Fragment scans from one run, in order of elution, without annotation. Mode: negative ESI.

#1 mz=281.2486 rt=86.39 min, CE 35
263.2265 | 100
237.2167 | 49
265.2593 | 22
239.1179 | 12
245.0192 | 9
264.3128 | 7
243.8852 | 6
245.9090 | 6
266.1375 | 6
253.2628 | 5
125.0792 | 5

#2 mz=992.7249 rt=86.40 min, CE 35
946.0813 | 100
946.7731 | 63
653.3220 | 47
956.9451 | 30
492.2465 | 22
829.2466 | 16
863.6943 | 16
689.0713 | 11
467.2171 | 8
948.4791 | 7

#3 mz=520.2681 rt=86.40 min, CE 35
433.2447 | 100
411.3515 | 27
484.2260 | 9
412.4306 | 6
482.3771 | 6

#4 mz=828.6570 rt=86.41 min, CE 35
782.5602 | 100
810.3242 | 16
507.2640 | 8
749.2512 | 7
478.3599 | 7
720.2908 | 7
778.7609 | 5
468.3130 | 5

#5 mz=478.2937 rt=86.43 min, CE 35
281.3087 | 100
282.3183 | 57

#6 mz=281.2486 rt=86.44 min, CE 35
263.2976 | 100
237.2177 | 56
265.1605 | 47
245.9841 | 37
110.9480 | 9
243.8280 | 8
221.1332 | 7
245.2297 | 7
235.0047 | 6
225.2384 | 5

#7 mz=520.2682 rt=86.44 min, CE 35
433.2753 | 100
411.3314 | 17
484.2921 | 7

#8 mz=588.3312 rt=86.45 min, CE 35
528.3467 | 100

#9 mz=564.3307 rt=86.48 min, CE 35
504.4149 | 100

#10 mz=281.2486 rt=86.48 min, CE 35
265.1107 | 100
263.2216 | 81
237.2407 | 70
245.9442 | 38
244.9879 | 36
243.9117 | 31
239.2547 | 22
221.0732 | 10
266.3094 | 8
224.9250 | 8
96.9197 | 7
111.9416 | 6
110.9622 | 5
108.0473 | 5
252.2692 | 4

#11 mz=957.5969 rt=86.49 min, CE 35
363.3273 | 100
782.6753 | 61
791.6371 | 32
700.9730 | 32
682.3007 | 27
783.5907 | 26
921.3353 | 25
855.9911 | 25
591.4686 | 25
889.7527 | 23
867.4654 | 23
711.6656 | 22
400.1596 | 21
918.3360 | 19
569.4625 | 14
875.3920 | 11
927.0663 | 7
756.0043 | 6

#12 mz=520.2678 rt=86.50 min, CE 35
433.3525 | 100
411.3483 | 15
412.2980 | 4

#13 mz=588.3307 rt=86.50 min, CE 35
528.4069 | 100

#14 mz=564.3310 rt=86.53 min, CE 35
504.3207 | 100

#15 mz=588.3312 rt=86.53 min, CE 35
528.3353 | 100

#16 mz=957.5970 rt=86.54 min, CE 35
938.7513 | 100
911.5316 | 82
869.3016 | 42
768.2089 | 38
670.6350 | 29
875.2104 | 27
478.4394 | 25
709.9389 | 24
920.8417 | 24
673.3889 | 22
792.5135 | 22
858.0246 | 21
807.3217 | 15
908.0850 | 14
401.4255 | 8

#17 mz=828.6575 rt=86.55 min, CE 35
782.4223 | 100
767.9484 | 6
621.3676 | 5
718.4935 | 5

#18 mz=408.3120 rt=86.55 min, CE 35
390.3953 | 100
130.1065 | 99
254.2960 | 28
372.1946 | 10
364.2147 | 6

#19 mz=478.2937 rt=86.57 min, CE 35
281.2697 | 100

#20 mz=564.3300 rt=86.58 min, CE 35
504.3279 | 100

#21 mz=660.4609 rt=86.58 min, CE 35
281.3405 | 100
199.2558 | 15
253.1350 | 12
478.3552 | 9

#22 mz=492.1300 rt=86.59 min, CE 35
456.2437 | 100
454.2657 | 57
455.3993 | 34

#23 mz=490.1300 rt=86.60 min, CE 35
454.2335 | 100

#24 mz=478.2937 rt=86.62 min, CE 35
281.2808 | 100

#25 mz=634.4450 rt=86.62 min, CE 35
255.2875 | 100
199.2163 | 82
452.4135 | 41
424.3505 | 11
396.2371 | 10
616.2949 | 7
378.3817 | 6

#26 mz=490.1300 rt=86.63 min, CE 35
454.2014 | 100

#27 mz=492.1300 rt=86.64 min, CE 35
456.2329 | 100
454.2504 | 52
455.3406 | 19

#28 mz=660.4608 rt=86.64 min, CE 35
199.1470 | 100
396.3398 | 34
478.5714 | 27
642.2926 | 11
643.6956 | 7
378.3604 | 6
227.1597 | 5
614.0165 | 5
351.8697 | 5
592.0353 | 4
573.6780 | 4
417.3681 | 4

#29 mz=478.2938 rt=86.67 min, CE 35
281.2665 | 100

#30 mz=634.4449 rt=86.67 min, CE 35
255.3051 | 100
199.1817 | 67
452.3663 | 43
424.1840 | 11
598.0784 | 8
378.3132 | 5
616.3503 | 5

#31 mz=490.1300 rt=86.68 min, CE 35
454.2939 | 100

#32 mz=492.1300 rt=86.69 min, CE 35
456.2433 | 100
454.2104 | 43
455.2350 | 26

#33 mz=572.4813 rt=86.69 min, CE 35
536.3455 | 100
485.1131 | 75
526.1769 | 50
534.1008 | 44
527.7641 | 21
217.0982 | 20
495.9681 | 19
554.0651 | 18
484.3126 | 17
504.7759 | 17
212.2659 | 16
508.8579 | 15
545.7221 | 14
497.2379 | 13
541.3064 | 13
336.1999 | 12
425.4011 | 11
520.2959 | 11

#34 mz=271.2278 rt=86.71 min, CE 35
253.2298 | 100
225.2193 | 62
141.0230 | 7

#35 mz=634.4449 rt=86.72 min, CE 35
199.2313 | 100
227.1702 | 53
452.3897 | 26
424.4292 | 7
617.3181 | 7
588.1586 | 5

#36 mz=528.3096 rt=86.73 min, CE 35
331.3645 | 100
303.3665 | 22

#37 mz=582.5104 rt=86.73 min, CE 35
536.6015 | 100

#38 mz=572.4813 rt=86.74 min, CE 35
534.1154 | 100
536.4451 | 89
555.2823 | 64
485.4592 | 63
462.2045 | 42
528.1546 | 29
554.2431 | 26
317.2761 | 23
496.2449 | 19
484.3516 | 15
483.2936 | 13
526.1025 | 12
323.2474 | 11
385.3968 | 11
475.5634 | 9
510.2218 | 8
513.2493 | 8
441.4380 | 7

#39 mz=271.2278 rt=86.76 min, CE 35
253.2281 | 100
225.2690 | 55
141.0272 | 6
113.0666 | 5

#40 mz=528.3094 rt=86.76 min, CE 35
331.3044 | 100

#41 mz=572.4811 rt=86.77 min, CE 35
536.2492 | 100
534.2038 | 32
485.3886 | 30
526.6987 | 24
514.4540 | 17
504.1647 | 16
496.4987 | 12
555.1382 | 11
544.9656 | 10
212.9554 | 9
403.3809 | 9
483.4963 | 6
497.5834 | 6
273.9619 | 6
345.2565 | 6
472.4473 | 5
414.0847 | 5

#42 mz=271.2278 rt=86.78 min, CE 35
254.2544 | 100
226.2342 | 48
225.2746 | 33
140.9003 | 12
142.1457 | 5
113.0562 | 4

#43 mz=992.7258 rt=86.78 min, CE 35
974.9753 | 100
946.0513 | 81
938.2029 | 65
832.7371 | 31
956.7354 | 30
708.0827 | 26
635.4254 | 17
752.4791 | 15
478.1859 | 12
861.5903 | 11
689.7440 | 10
408.7637 | 8

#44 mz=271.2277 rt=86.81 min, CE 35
253.2255 | 100
141.0914 | 6
113.0200 | 4

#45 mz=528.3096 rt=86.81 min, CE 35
331.2905 | 100
303.3026 | 15

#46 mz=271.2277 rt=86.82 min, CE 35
253.3172 | 100
225.2578 | 55
141.0415 | 11
112.9699 | 10
142.0552 | 6

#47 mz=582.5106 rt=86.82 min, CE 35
536.6069 | 100

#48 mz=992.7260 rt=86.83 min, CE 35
946.5853 | 100
945.9749 | 82
720.8052 | 63
661.0022 | 50
393.1715 | 41
763.1819 | 36
653.3367 | 20
449.2875 | 17
949.4460 | 13
934.4911 | 13
528.3282 | 13
552.1796 | 11
721.6790 | 9
974.5166 | 8
811.6029 | 8
774.7097 | 7

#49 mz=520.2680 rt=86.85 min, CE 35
433.3085 | 100
152.9129 | 5

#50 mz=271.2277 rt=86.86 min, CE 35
254.2509 | 100
226.2870 | 52
253.2646 | 49
225.2073 | 32
141.0206 | 8
113.0697 | 5
142.0943 | 5
127.1323 | 4

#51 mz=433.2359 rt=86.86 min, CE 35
152.9848 | 100
415.4428 | 8
171.0040 | 8

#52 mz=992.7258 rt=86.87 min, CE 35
945.4814 | 100
946.3910 | 57
397.1939 | 54
721.0012 | 51
760.4832 | 43
962.2306 | 40
827.0482 | 30
642.0586 | 29
584.6760 | 18
303.1606 | 15
932.0004 | 14
954.1451 | 12
689.6795 | 10

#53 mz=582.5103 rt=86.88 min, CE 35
536.5335 | 100

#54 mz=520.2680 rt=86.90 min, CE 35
433.2941 | 100
153.0111 | 5

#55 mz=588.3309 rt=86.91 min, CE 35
528.3398 | 100

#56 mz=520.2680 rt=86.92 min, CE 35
433.2742 | 100
434.3528 | 32

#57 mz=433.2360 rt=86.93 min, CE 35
152.9616 | 100
389.3598 | 5
170.9714 | 5
397.0931 | 4

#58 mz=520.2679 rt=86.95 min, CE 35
433.2913 | 100

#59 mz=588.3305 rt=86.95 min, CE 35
528.3445 | 100

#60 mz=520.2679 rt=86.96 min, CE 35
433.2902 | 100
434.3492 | 50
153.0106 | 6

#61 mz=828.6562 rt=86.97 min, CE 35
782.5510 | 100
791.8513 | 4

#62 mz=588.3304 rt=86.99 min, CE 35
528.3603 | 100

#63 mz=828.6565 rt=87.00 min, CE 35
782.6371 | 100
665.7062 | 11
741.5286 | 7
315.0094 | 5

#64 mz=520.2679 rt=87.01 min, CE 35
433.3165 | 100
434.4092 | 73
152.9821 | 4

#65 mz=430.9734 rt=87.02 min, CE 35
281.0599 | 100
168.9330 | 86
230.9947 | 22
413.2866 | 19
395.1894 | 14
412.2630 | 14
218.9619 | 11
354.3297 | 10
400.3806 | 10
329.2818 | 9
393.3836 | 8
341.3026 | 8
325.9180 | 8
218.2189 | 7
394.3180 | 6
363.3211 | 6
382.3874 | 5
396.1454 | 5

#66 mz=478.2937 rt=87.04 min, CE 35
281.2531 | 100

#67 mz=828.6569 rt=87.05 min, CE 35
782.5588 | 100
281.3326 | 4
736.0150 | 4
792.4108 | 4
404.4667 | 4

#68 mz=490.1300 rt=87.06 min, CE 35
454.1908 | 100

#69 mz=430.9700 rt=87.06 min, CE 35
281.0777 | 100
168.9618 | 79
230.9804 | 27
363.2350 | 19
413.2560 | 13
371.1920 | 11
386.3096 | 8
171.1077 | 7
322.2624 | 7
293.9149 | 6
384.6543 | 6
337.9437 | 5
411.8858 | 5
344.2544 | 5
194.9827 | 4
362.1587 | 4

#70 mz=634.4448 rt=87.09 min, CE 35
199.0834 | 100
255.2730 | 91
227.2698 | 34
452.3821 | 33
424.3817 | 7
396.2356 | 4
616.1710 | 4

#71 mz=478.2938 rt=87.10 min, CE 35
281.2990 | 100

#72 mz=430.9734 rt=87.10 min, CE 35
168.9740 | 100
281.0421 | 92
413.3952 | 38
412.2612 | 36
230.9942 | 22
395.2027 | 17
363.4231 | 15
339.3207 | 14
320.0026 | 12
269.2831 | 8
353.3903 | 8
400.4208 | 8
394.2715 | 6
274.7804 | 6
387.4349 | 5
357.2101 | 5
373.3427 | 4

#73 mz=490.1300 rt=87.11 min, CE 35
454.1739 | 100

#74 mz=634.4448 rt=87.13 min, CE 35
199.1921 | 100
227.1874 | 34
452.4292 | 28
424.3878 | 8
616.2429 | 8
396.3669 | 6
434.5245 | 4

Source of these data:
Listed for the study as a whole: food metagenome, blank sample
Mass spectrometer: LTQ-FT (Thermo Fisher Scientific)
Sample: food: Cheese (Parmesan); organism: food metagenome
Dataset: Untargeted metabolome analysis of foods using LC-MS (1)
